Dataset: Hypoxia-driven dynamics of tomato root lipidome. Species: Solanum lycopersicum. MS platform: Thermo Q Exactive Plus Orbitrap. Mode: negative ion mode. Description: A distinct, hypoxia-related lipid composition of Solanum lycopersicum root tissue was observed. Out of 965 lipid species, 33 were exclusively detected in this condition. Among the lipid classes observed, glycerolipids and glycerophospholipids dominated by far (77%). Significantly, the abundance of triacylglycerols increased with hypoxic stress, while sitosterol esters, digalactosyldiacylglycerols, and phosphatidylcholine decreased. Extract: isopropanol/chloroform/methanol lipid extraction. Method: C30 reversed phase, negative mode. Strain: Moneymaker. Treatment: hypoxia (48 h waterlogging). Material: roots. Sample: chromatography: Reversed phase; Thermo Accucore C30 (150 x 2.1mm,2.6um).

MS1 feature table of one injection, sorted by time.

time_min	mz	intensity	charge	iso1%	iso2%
6.53	119.931	6.1e4	-	-	-
6.56	277.875	5.1e4	-	-	-
6.58	112.980	1.4e5	-	-	-
6.64	147.920	2.4e5	-	-	-
6.64	486.352	1.2e5	-	-	-
6.64	176.912	1.1e5	-	-	-
6.64	127.039	8.4e4	-	-	-
6.64	402.161	7.8e4	-	-	-
6.64	544.950	7.5e4	-	-	-
6.64	525.004	6.1e4	-	-	-
6.66	158.910	2.3e5	-	-	-
6.66	158.967	2.1e5	-	-	-
6.66	340.236	1.9e5	-	-	-
6.66	516.135	6.7e4	-	-	-
6.66	201.940	6.3e4	-	-	-
6.66	512.986	6.2e4	-	-	-
6.66	409.845	5.2e4	-	-	-
6.69	150.888	6.8e4	-	-	-
6.69	629.127	6.4e4	-	-	-
6.69	158.989	5.7e4	-	-	-
6.72	501.314	3.3e5	1	37	-
6.72	112.980	1.6e5	-	-	-
6.72	115.960	1.3e5	-	-	-
6.72	558.965	6.6e4	-	-	-
6.72	455.084	5.5e4	-	-	-
6.72	198.941	5.3e4	-	-	-
6.74	248.960	3.0e5	-	-	-
6.74	471.311	8.3e4	-	-	-
6.74	679.374	5.9e4	-	-	-
6.77	485.349	4.1e5	-	-	-
6.77	159.040	2.2e5	-	-	-
6.77	127.039	7.5e4	-	-	-
6.77	560.962	6.7e4	-	-	-
6.77	331.829	6.0e4	-	-	-
6.80	610.391	3.6e5	1	37	-
6.80	222.878	3.5e5	-	-	-
6.80	353.164	3.3e5	-	-	-
6.80	243.052	2.9e5	-	-	-
6.80	220.877	2.2e5	-	-	-
6.80	383.259	2.2e5	1	29	-
6.80	219.878	2.2e5	-	-	-
6.80	371.153	2.0e5	1	27	-
6.80	218.877	1.5e5	-	-	-
6.80	190.888	1.5e5	-	-	-
6.80	224.880	1.4e5	-	-	-
6.80	390.127	1.3e5	-	-	-
6.80	260.916	1.0e5	-	-	-
6.80	433.113	9.8e4	-	-	-
6.80	384.161	8.9e4	-	-	-
6.80	192.890	8.1e4	-	-	-
6.80	431.113	7.5e4	-	-	-
6.80	193.038	6.6e4	-	-	-
6.80	124.990	6.5e4	-	-	-
6.80	543.062	6.2e4	-	-	-
6.80	427.114	5.9e4	-	-	-
6.80	512.139	5.8e4	-	-	-
6.80	416.227	5.6e4	-	-	-
6.80	367.285	5.6e4	-	-	-
6.80	553.091	5.2e4	-	-	-
6.80	552.093	5.1e4	-	-	-
6.82	342.855	5.2e5	-	-	-
6.82	301.239	3.9e5	1	21	-
6.82	341.857	3.9e5	-	-	-
6.82	332.827	2.3e5	-	-	-
6.82	158.968	2.1e5	-	-	-
6.82	643.179	2.0e5	1	63	-
6.82	158.908	2.0e5	-	-	-
6.82	159.039	1.9e5	-	-	-
6.82	144.959	1.4e5	-	-	-
6.82	387.248	1.4e5	-	-	-
6.82	398.161	1.3e5	-	-	-
6.82	221.878	1.3e5	-	-	-
6.82	343.852	1.2e5	-	-	-
6.82	188.887	1.2e5	-	-	-
6.82	280.898	1.2e5	-	-	-
6.82	187.888	1.2e5	-	-	-
6.82	162.930	9.0e4	-	-	-
6.82	314.861	8.7e4	-	-	-
6.82	430.113	8.6e4	-	-	-
6.82	410.843	7.4e4	-	-	-
6.82	334.823	6.4e4	-	-	-
6.82	456.833	5.4e4	-	-	-
6.82	546.947	5.2e4	-	-	-
6.85	294.950	1.6e5	-	-	-
6.85	115.915	1.3e5	-	-	-
6.85	204.940	6.9e4	-	-	-
6.85	193.931	5.9e4	-	-	-
6.85	202.939	5.4e4	-	-	-
6.88	437.206	9.9e4	-	-	-
6.93	551.199	5.9e4	-	-	-
6.96	112.980	1.6e5	-	-	-
6.96	144.916	7.1e4	-	-	-
6.96	112.998	6.8e4	-	-	-
6.98	158.989	5.1e4	-	-	-
7.04	500.368	3.6e5	-	-	-
7.04	139.002	1.1e5	-	-	-
7.04	148.938	9.2e4	-	-	-
7.04	116.924	8.5e4	-	-	-
7.04	597.189	8.0e4	-	-	-
7.06	112.944	1.4e5	-	-	-
7.06	115.878	1.2e5	-	-	-
7.06	410.177	8.2e4	1	34	-
7.06	424.177	7.7e4	-	-	-
7.06	655.160	7.6e4	-	-	-
7.09	540.149	2.0e5	1	45	-
7.09	112.981	1.6e5	-	-	-
7.09	596.394	1.5e5	1	37	-
7.12	281.249	3.0e5	1	19	-
7.12	327.254	1.8e5	1	26	-
7.12	601.384	8.2e4	-	-	-
7.12	116.886	7.3e4	-	-	-
7.12	112.998	6.1e4	-	-	-
7.12	379.179	6.0e4	-	-	-
7.12	494.159	5.7e4	-	-	-
7.14	158.982	1.3e5	-	-	-
7.14	115.915	1.2e5	-	-	-
7.17	176.912	2.6e5	-	-	-
7.20	244.849	1.0e5	-	-	-
7.20	112.998	5.6e4	-	-	-
7.20	201.849	5.5e4	-	-	-
7.22	130.928	3.5e5	-	-	-
7.22	418.876	1.1e5	1	40	-
7.25	190.920	1.1e5	-	-	-
7.25	179.891	9.7e4	-	-	-
7.25	501.371	7.2e4	-	-	-
7.25	401.881	5.2e4	-	-	-
7.25	132.927	5.1e4	-	-	-
7.27	173.925	2.7e5	-	-	-
7.27	101.940	1.8e5	-	-	-
7.27	144.928	1.1e5	-	-	-
7.30	144.916	9.5e4	-	-	-
7.30	566.346	6.2e4	-	-	-
7.33	213.910	2.4e5	1	10	-
7.33	115.915	1.3e5	-	-	-
7.33	287.904	6.2e4	-	-	-
7.35	257.908	1.6e5	-	-	-
7.35	213.918	6.6e4	-	-	-
7.38	130.928	3.4e5	-	-	-
7.38	210.916	1.2e5	-	-	-
7.38	144.979	8.3e4	-	-	-
7.38	206.883	7.4e4	-	-	-
7.38	203.883	6.1e4	-	-	-
7.41	164.895	6.7e4	-	-	-
7.41	823.441	5.2e4	-	-	-
7.43	100.925	4.1e5	-	-	-
7.43	158.967	1.4e5	-	-	-
7.43	112.989	1.4e5	-	-	-
7.43	158.980	1.0e5	-	-	-
7.43	144.865	7.9e4	-	-	-
7.43	398.177	6.8e4	-	-	-
7.46	627.412	1.2e5	-	-	-
7.46	437.206	7.5e4	-	-	-
7.46	921.490	6.7e4	-	-	-
7.49	130.928	3.5e5	-	-	-
7.49	117.924	1.9e5	-	-	-
7.49	383.259	1.6e5	-	-	-
7.49	115.923	1.4e5	-	-	-
7.49	115.879	1.3e5	-	-	-
7.49	294.950	9.7e4	-	-	-
7.49	525.380	8.4e4	-	-	-
7.49	529.150	7.9e4	-	-	-
7.49	158.990	6.0e4	-	-	-
7.49	407.169	5.8e4	-	-	-
7.49	409.845	5.6e4	-	-	-
7.51	100.924	4.5e5	-	-	-
7.51	158.981	1.9e5	-	-	-
7.51	116.887	6.6e4	-	-	-
7.51	144.867	5.9e4	-	-	-
7.54	148.938	9.1e4	-	-	-
7.54	329.902	5.8e4	-	-	-
7.54	628.415	5.1e4	-	-	-
7.57	248.960	2.1e5	-	-	-
7.57	158.968	1.8e5	-	-	-
7.57	159.982	6.4e4	-	-	-
7.57	412.177	5.5e4	-	-	-
7.59	113.023	2.4e5	-	-	-
7.59	112.980	1.9e5	-	-	-
7.59	269.249	1.8e5	1	27	-
7.59	309.207	1.7e5	1	22	-
7.59	159.039	1.5e5	-	-	-
7.59	465.304	1.4e5	1	36	-
7.59	115.960	1.3e5	-	-	-
7.59	315.254	1.1e5	-	-	-
7.59	116.968	7.5e4	-	-	-
7.62	528.149	1.8e5	-	-	-
7.62	643.179	1.4e5	1	56	-
7.62	513.380	1.4e5	1	36	-
7.62	385.169	8.0e4	-	-	-
7.62	367.179	7.5e4	-	-	-
7.62	211.079	6.6e4	-	-	-
7.62	456.219	6.4e4	-	-	-
7.62	768.482	5.7e4	-	-	-
7.62	457.226	5.2e4	-	-	-
7.65	158.909	1.5e5	-	-	-
7.65	280.898	9.9e4	-	-	-
7.65	260.905	6.3e4	-	-	-
7.67	477.295	2.0e5	1	35	-
7.67	158.982	1.5e5	-	-	-
7.67	403.307	1.3e5	-	-	-
7.67	127.039	1.1e5	-	-	-
7.67	112.998	8.0e4	-	-	-
7.70	116.924	9.7e4	-	-	-
7.75	144.928	8.8e4	-	-	-
7.75	341.270	7.5e4	-	-	-
7.78	613.432	6.1e4	-	-	-
7.83	242.906	6.7e4	-	-	-
7.86	641.427	2.6e5	1	34	-
7.86	115.915	1.4e5	-	-	-
7.86	607.386	1.2e5	1	45	-
7.86	642.347	1.2e5	1	66	-
7.86	115.961	1.2e5	-	-	-
7.86	144.916	9.9e4	-	-	-
7.86	159.040	7.9e4	-	-	-
7.86	144.980	6.9e4	-	-	-
7.86	628.295	5.3e4	-	-	-
7.88	440.187	2.7e5	1	28	-
7.88	395.189	1.9e5	1	20	-
7.88	112.980	1.5e5	-	-	-
7.88	596.357	8.4e4	1	48	-
7.88	482.364	7.3e4	1	43	-
7.88	528.369	6.3e4	-	-	-
7.91	112.998	6.6e4	-	-	-
7.94	304.899	1.5e5	-	-	-
7.94	193.931	5.2e4	-	-	-
7.96	417.876	2.7e5	1	36	-
7.96	115.923	1.3e5	-	-	-
7.96	144.928	9.5e4	-	-	-
7.96	116.887	6.9e4	-	-	-
7.96	277.875	5.1e4	-	-	-
7.99	100.925	4.7e5	-	-	-
7.99	115.879	1.3e5	-	-	-
7.99	144.866	8.2e4	-	-	-
7.99	301.904	7.3e4	-	-	-
7.99	163.896	6.0e4	-	-	-
7.99	187.926	5.6e4	-	-	-
8.02	257.908	1.6e5	-	-	-
8.02	144.916	8.9e4	-	-	-
8.04	415.881	6.3e4	-	-	-
8.04	119.932	5.2e4	-	-	-
8.12	115.959	1.2e5	-	-	-
8.12	159.038	8.4e4	-	-	-
8.15	610.409	1.2e5	-	-	-
8.18	112.946	1.2e5	-	-	-
8.18	214.909	7.2e4	-	-	-
8.18	204.882	6.1e4	-	-	-
8.20	627.448	1.4e5	1	58	-
8.20	158.967	8.9e4	-	-	-
8.23	173.925	2.4e5	-	-	-
8.26	605.406	2.7e5	1	31	-
8.26	112.980	1.4e5	-	-	-
8.26	832.535	7.1e4	-	-	-
8.28	144.866	7.8e4	-	-	-
8.34	116.924	1.1e5	-	-	-
8.34	527.395	7.3e4	-	-	-
8.36	580.362	3.7e5	1	32	-
8.36	449.364	1.0e5	-	-	-
8.36	206.883	8.5e4	-	-	-
8.36	707.405	6.6e4	-	-	-
8.36	203.883	6.3e4	-	-	-
8.36	287.904	6.0e4	-	-	-
8.42	522.356	4.8e5	1	30	-
8.47	825.456	1.9e5	1	63	-
8.47	734.477	1.5e5	1	47	-
8.47	144.928	9.0e4	-	-	-
8.47	923.506	8.9e4	1	88	-
8.47	841.543	5.7e4	-	-	-
8.50	112.945	1.6e5	-	-	-
8.50	115.915	1.4e5	-	-	-
8.50	144.916	9.4e4	-	-	-
8.50	116.886	7.2e4	-	-	-
8.50	200.884	6.3e4	-	-	-
8.50	842.554	5.1e4	-	-	-
8.52	513.380	1.5e5	-	-	-
8.52	116.924	8.4e4	-	-	-
8.55	113.024	2.5e5	-	-	-
8.55	744.482	7.8e4	-	-	-
8.60	641.464	2.7e5	1	41	-
8.60	327.290	1.5e5	-	-	-
8.60	112.998	7.0e4	-	-	-
8.63	840.539	8.9e4	-	-	-
8.63	729.178	7.0e4	-	-	-
8.66	514.383	7.7e4	-	-	-
8.68	567.367	6.3e4	-	-	-
8.68	127.002	5.3e4	-	-	-
8.71	115.915	1.4e5	-	-	-
8.71	461.364	6.9e4	-	-	-
8.74	564.367	5.3e4	-	-	-
8.76	146.930	9.2e4	-	-	-
8.76	213.918	7.3e4	-	-	-
8.76	322.798	6.7e4	-	-	-
8.79	399.348	1.4e5	1	27	-
8.79	228.905	1.0e5	-	-	-
8.79	695.474	7.4e4	-	-	-
8.81	101.940	1.8e5	-	-	-
8.81	274.896	1.2e5	-	-	-
8.81	338.858	1.0e5	-	-	-
8.81	752.487	5.9e4	1	54	-
8.84	130.928	4.3e5	-	-	-
8.84	198.864	1.7e5	-	-	-
8.84	158.981	1.4e5	-	-	-
8.84	115.923	1.3e5	-	-	-
8.84	330.857	1.3e5	-	-	-
8.84	160.990	1.3e5	-	-	-
8.87	542.165	2.5e5	1	40	-
8.87	162.892	1.9e5	-	-	-
8.87	112.980	1.7e5	-	-	-
8.87	335.856	1.1e5	-	-	-
8.87	144.865	8.9e4	-	-	-
8.87	320.861	5.9e4	-	-	-
8.87	193.854	5.6e4	-	-	-
8.87	496.175	5.2e4	-	-	-
8.87	246.824	5.2e4	-	-	-
8.90	160.917	3.3e5	-	-	-
8.90	201.858	3.2e5	-	-	-
8.90	248.960	2.4e5	-	-	-
8.90	794.498	1.9e5	1	60	-
8.90	116.931	1.1e5	-	-	-
8.90	144.928	1.0e5	-	-	-
8.90	176.912	8.7e4	-	-	-
8.90	332.855	8.5e4	-	-	-
8.90	116.886	8.3e4	-	-	-
8.90	212.849	7.4e4	-	-	-
8.90	196.854	7.2e4	-	-	-
8.90	112.998	7.0e4	-	-	-
8.90	193.086	6.6e4	-	-	-
8.90	158.990	6.2e4	-	-	-
8.90	251.885	6.0e4	-	-	-
8.90	161.917	5.3e4	-	-	-
8.92	100.925	5.1e5	-	-	-
8.92	117.924	2.5e5	-	-	-
8.92	336.856	2.4e5	1	14	-
8.92	333.856	1.8e5	-	-	-
8.92	334.855	1.8e5	-	-	-
8.92	160.892	1.6e5	-	-	-
8.92	280.898	1.6e5	-	-	-
8.92	115.879	1.5e5	-	-	-
8.92	158.910	1.3e5	-	-	-
8.92	407.169	1.1e5	-	-	-
8.92	399.184	1.0e5	-	-	-
8.92	192.890	9.8e4	-	-	-
8.92	115.941	9.2e4	-	-	-
8.92	202.857	7.4e4	-	-	-
8.92	132.872	5.1e4	-	-	-
8.95	130.928	4.5e5	-	-	-
8.95	527.395	3.6e5	1	45	15
8.95	134.921	2.7e5	-	-	-
8.95	128.927	1.8e5	-	-	-
8.95	115.960	1.8e5	-	-	-
8.95	159.039	1.7e5	-	-	-
8.95	115.924	1.7e5	-	-	-
8.95	294.950	9.8e4	-	-	-
8.95	158.892	8.9e4	-	-	-
8.95	144.978	8.6e4	-	-	-
8.95	106.917	7.5e4	-	-	-
8.95	158.983	6.8e4	-	-	-
8.95	150.888	6.2e4	-	-	-
8.95	132.927	6.0e4	-	-	-
8.95	162.930	5.4e4	-	-	-
8.95	381.195	5.2e4	-	-	-
8.97	219.878	4.8e5	-	-	-
8.97	220.877	4.7e5	-	-	-
8.97	643.179	3.6e5	1	60	23
8.97	593.406	3.1e5	1	37	-
8.97	224.880	2.9e5	-	-	-
8.97	221.878	2.4e5	-	-	-
8.97	118.935	2.0e5	-	-	-
8.97	188.887	2.0e5	-	-	-
8.97	158.981	1.9e5	-	-	-
8.97	158.968	1.7e5	-	-	-
8.97	184.889	1.6e5	-	-	-
8.97	158.969	1.6e5	-	-	-
8.97	115.915	1.6e5	-	-	-
8.97	283.264	1.5e5	-	-	-
8.97	189.888	1.5e5	-	-	-
8.97	159.893	1.3e5	-	-	-
8.97	329.270	1.1e5	-	-	-
8.97	186.887	1.0e5	-	-	-
8.97	953.548	1.0e5	1	49	-
8.97	132.899	9.5e4	-	-	-
8.97	461.145	8.1e4	-	-	-
8.97	137.891	7.9e4	-	-	-
8.97	119.933	7.8e4	-	-	-
8.97	164.894	7.6e4	-	-	-
8.97	196.878	7.3e4	-	-	-
8.97	170.832	6.7e4	-	-	-
8.97	132.972	6.5e4	-	-	-
8.97	209.849	6.0e4	-	-	-
8.97	426.193	5.9e4	-	-	-
8.97	827.472	5.7e4	1	65	-
8.97	100.965	5.1e4	-	-	-
9.00	216.879	3.7e5	-	-	-
9.00	131.914	3.3e5	-	-	-
9.00	190.888	2.7e5	-	-	-
9.00	218.877	2.6e5	-	-	-
9.00	187.888	2.2e5	-	-	-
9.00	394.275	1.1e5	1	30	-
9.00	116.969	7.0e4	-	-	-
9.03	619.422	4.3e5	-	-	-
9.03	536.372	1.0e5	-	-	-
9.03	187.060	5.6e4	-	-	-
